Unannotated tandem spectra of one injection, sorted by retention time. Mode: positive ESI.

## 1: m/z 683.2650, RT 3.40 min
146.0593=49; 179.0699=102; 188.0701=999; 205.0966=450; 336.8942=53

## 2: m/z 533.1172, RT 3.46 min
158.9963=83; 219.0171=97; 237.0286=100; 333.0470=70; 336.8744=69; 336.9085=71; 351.0589=142; 355.0695=72; 373.0803=334; 487.1114=999

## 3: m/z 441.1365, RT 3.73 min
53.9255=150; 65.0773=140; 113.1437=141; 160.1564=157; 257.7439=164; 265.0673=999; 336.9418=262; 336.9760=449; 337.0280=184; 351.9797=170

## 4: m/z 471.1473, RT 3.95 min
53.9538=58; 77.9761=57; 82.8974=57; 177.0547=150; 336.9468=123; 336.9838=142; 400.0179=75; 471.1447=999

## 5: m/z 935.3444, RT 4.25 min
121.0647=360; 187.0386=577; 277.0502=97; 283.0948=89; 309.0761=468; 311.0907=98; 350.1020=410; 446.1591=939; 474.1541=999; 636.2050=718

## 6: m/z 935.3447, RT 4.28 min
121.0653=170; 201.0540=368; 309.0759=253; 311.0920=157; 336.9868=117; 337.0208=126; 364.1176=208; 446.1588=647; 474.1542=999; 636.2053=622

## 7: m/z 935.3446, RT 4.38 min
121.0647=140; 187.0384=81; 309.0751=75; 446.1586=144; 448.1693=71; 474.1542=999; 611.2411=90; 636.2087=220; 720.9321=57; 857.8349=54

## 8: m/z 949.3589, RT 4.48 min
121.0647=296; 201.0542=674; 297.1116=120; 323.0910=458; 364.1169=503; 460.1744=870; 488.1694=999; 650.2225=879; 745.7029=97; 787.3038=65

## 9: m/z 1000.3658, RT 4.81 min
97.0286=255; 167.0335=392; 177.0544=999; 185.0805=415; 201.0540=214; 209.0807=217; 245.0801=284; 291.0859=263; 325.1072=441; 355.1170=322

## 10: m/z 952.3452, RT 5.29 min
97.0286=187; 137.0595=266; 167.0337=209; 201.0540=187; 219.0637=201; 305.0785=178; 325.1071=558; 337.1062=999; 355.1174=621; 439.1375=245

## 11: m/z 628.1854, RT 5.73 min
161.0596=269; 191.0700=486; 192.0777=999; 193.0853=411; 243.0898=56; 298.1098=59; 337.1693=189; 353.1021=212; 490.1869=101; 491.1020=51

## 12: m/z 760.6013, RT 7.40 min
184.0729=999; 236.1487=127; 337.1353=62; 337.1701=80; 480.3670=147; 498.3788=393; 548.0627=47; 571.4714=351; 745.7048=71; 760.6055=382

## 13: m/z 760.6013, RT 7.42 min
184.0730=999; 236.1483=135; 480.3688=107; 498.3782=346; 571.4697=281; 575.5013=61; 760.6099=439

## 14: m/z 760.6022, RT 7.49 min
184.0729=999; 236.1488=203; 480.3669=159; 498.3770=449; 571.4703=198; 575.5011=52; 760.6064=560

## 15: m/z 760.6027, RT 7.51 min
184.0730=999; 236.1487=139; 480.3654=127; 498.3782=499; 571.4714=196; 760.6060=545

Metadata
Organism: Atriplex canescens
Mass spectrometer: Orbitrap Fusion
Setting: botanical garden, adult live plants
Material: stem
Dataset: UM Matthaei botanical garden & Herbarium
